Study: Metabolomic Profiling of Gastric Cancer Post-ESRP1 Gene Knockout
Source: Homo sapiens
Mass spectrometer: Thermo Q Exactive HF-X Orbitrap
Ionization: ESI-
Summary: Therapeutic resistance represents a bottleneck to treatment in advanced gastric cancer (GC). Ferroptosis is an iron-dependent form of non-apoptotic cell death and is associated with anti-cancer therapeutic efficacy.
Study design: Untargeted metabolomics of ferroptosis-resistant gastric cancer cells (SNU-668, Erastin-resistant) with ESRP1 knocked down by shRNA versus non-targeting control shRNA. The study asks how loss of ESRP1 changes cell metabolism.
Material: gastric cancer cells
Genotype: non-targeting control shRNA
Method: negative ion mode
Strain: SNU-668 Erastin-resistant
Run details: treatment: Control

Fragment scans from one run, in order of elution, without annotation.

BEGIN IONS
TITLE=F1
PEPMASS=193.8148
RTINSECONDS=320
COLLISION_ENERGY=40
61.987 47
158.846 107
160.841 999
164.963 21
193.815 40
END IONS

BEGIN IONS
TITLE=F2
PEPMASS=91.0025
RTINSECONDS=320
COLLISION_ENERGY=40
51.529 843
55.989 831
58.172 999
76.230 899
END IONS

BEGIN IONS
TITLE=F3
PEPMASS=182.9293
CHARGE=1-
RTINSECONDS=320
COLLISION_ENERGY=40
61.987 999
182.929 547
END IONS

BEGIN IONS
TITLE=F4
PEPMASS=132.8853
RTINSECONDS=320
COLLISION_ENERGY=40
92.025 40
99.925 15
115.919 21
132.885 999
END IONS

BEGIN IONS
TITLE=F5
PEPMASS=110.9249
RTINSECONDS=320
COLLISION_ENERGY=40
68.994 73
71.382 62
81.510 62
85.234 68
110.925 999
END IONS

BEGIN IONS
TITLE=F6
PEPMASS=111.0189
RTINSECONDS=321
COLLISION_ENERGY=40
80.057 128
106.142 134
111.019 999
END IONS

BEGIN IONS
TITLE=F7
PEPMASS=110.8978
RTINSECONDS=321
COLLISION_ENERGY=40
110.899 69
110.925 999
111.019 411
END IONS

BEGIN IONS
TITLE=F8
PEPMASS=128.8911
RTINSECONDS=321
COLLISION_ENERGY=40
61.987 8
64.005 9
102.988 25
128.891 999
END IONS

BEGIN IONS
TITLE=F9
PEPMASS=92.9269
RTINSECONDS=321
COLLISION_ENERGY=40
53.151 31
77.858 32
91.253 33
92.927 999
END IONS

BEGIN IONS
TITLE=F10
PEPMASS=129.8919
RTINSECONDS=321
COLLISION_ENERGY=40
102.988 356
125.998 51
129.892 999
END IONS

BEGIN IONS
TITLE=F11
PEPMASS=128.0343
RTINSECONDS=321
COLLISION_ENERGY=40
60.317 136
61.987 330
128.034 999
END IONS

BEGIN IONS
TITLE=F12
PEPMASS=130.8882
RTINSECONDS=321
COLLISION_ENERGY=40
80.066 6
102.988 27
130.888 999
END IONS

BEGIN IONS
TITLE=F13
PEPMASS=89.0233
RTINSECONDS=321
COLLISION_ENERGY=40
71.013 26
87.008 28
89.023 999
END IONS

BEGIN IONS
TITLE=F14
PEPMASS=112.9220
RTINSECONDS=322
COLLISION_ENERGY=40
68.995 76
78.633 64
80.259 65
90.181 70
102.987 111
112.922 999
END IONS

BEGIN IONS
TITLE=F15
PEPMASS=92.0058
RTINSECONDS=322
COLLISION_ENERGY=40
80.145 999
END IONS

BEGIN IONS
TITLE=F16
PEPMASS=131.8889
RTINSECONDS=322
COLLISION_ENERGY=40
131.866 97
131.889 999
END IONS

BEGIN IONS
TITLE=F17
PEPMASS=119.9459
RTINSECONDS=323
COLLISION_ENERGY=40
61.987 999
76.964 101
92.959 648
END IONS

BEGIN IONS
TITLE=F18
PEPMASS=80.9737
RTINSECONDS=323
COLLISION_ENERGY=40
80.070 22
80.916 999
81.472 19
END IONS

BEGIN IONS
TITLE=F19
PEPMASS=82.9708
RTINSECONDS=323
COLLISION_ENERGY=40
50.376 816
50.507 780
56.445 761
57.260 916
57.674 722
57.707 848
60.007 999
63.217 759
63.512 727
66.622 780
67.161 776
67.372 717
68.557 836
70.090 787
72.164 698
72.533 819
74.527 949
78.160 784
END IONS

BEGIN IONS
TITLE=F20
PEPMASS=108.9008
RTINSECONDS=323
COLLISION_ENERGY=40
55.546 999
END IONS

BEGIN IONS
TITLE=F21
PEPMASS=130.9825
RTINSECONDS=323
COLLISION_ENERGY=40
85.064 314
102.987 999
115.919 309
END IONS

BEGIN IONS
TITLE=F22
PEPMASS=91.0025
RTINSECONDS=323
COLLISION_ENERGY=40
80.570 999
END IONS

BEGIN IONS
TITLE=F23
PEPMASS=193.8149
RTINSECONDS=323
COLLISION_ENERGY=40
61.987 59
158.846 101
160.841 999
160.864 22
193.816 45
END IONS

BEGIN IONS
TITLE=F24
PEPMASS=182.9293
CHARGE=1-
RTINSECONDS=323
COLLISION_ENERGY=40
61.987 999
182.929 541
END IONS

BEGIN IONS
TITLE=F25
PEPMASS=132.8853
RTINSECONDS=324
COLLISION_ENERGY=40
92.024 16
107.035 20
132.885 999
END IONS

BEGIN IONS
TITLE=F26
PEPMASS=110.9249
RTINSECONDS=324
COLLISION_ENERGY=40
57.150 59
110.925 999
END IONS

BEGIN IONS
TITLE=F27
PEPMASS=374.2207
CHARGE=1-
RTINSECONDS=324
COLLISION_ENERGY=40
80.091 353
83.043 355
128.892 494
271.077 620
338.394 365
374.224 999
END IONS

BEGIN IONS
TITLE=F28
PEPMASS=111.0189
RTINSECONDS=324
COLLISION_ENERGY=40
73.359 146
81.617 124
111.019 999
END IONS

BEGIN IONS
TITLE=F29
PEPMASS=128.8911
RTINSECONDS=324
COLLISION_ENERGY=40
61.987 12
102.988 31
128.891 999
END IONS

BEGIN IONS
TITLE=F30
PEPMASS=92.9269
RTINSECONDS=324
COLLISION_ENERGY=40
92.927 999
END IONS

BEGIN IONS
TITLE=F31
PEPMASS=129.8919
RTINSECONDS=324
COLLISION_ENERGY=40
62.005 61
102.988 314
129.892 999
END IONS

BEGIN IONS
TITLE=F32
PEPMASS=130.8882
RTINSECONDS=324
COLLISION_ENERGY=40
102.987 43
103.989 8
130.888 999
END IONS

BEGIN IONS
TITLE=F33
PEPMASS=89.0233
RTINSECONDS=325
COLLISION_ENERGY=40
51.930 9
71.013 25
78.017 10
87.007 22
89.023 999
END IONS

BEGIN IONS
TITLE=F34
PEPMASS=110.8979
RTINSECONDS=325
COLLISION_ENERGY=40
62.926 999
END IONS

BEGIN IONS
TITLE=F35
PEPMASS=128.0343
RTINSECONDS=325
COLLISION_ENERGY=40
52.127 114
84.121 117
128.035 999
END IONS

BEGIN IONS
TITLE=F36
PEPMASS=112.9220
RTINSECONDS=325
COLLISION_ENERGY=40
78.446 67
102.988 148
112.922 999
END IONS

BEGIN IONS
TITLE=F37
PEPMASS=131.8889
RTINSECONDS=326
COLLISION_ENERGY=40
76.392 59
87.235 51
91.244 51
115.920 67
131.889 999
END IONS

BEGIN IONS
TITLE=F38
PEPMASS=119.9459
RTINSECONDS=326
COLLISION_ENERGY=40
57.945 62
61.987 999
76.964 139
92.959 566
END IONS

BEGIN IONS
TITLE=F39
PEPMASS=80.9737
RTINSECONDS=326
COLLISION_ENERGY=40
80.916 999
END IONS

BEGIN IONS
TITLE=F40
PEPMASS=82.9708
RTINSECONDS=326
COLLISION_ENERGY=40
51.891 844
52.284 882
53.898 999
55.741 879
58.069 854
END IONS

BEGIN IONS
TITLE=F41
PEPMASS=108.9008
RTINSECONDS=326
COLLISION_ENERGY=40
65.896 533
69.405 626
73.594 614
95.003 564
108.902 999
END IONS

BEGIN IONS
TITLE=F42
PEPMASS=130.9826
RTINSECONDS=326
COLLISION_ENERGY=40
61.988 216
102.988 999
115.920 274
128.937 214
END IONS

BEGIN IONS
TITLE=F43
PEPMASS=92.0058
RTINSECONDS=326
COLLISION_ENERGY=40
80.147 999
END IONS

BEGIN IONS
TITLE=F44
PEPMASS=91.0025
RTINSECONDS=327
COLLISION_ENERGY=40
80.063 999
END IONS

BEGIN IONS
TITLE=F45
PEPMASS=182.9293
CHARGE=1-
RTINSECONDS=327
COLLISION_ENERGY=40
61.987 999
182.929 508
END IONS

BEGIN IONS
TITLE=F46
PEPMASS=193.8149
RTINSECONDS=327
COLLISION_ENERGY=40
61.987 61
158.846 95
160.841 999
164.963 23
193.815 45
END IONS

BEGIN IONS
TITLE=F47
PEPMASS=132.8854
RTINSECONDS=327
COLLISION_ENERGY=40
92.025 18
99.925 21
107.034 19
132.885 999
END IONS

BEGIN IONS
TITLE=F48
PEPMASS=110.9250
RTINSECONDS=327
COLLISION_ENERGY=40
68.995 92
110.925 999
END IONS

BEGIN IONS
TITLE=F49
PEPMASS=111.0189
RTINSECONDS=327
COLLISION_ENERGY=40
110.898 86
110.925 999
111.019 391
END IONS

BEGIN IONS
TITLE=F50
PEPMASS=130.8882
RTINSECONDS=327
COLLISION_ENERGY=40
102.987 25
103.987 7
130.888 999
END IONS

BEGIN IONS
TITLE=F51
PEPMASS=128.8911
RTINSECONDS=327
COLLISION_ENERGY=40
51.893 7
75.876 6
102.987 18
128.891 999
END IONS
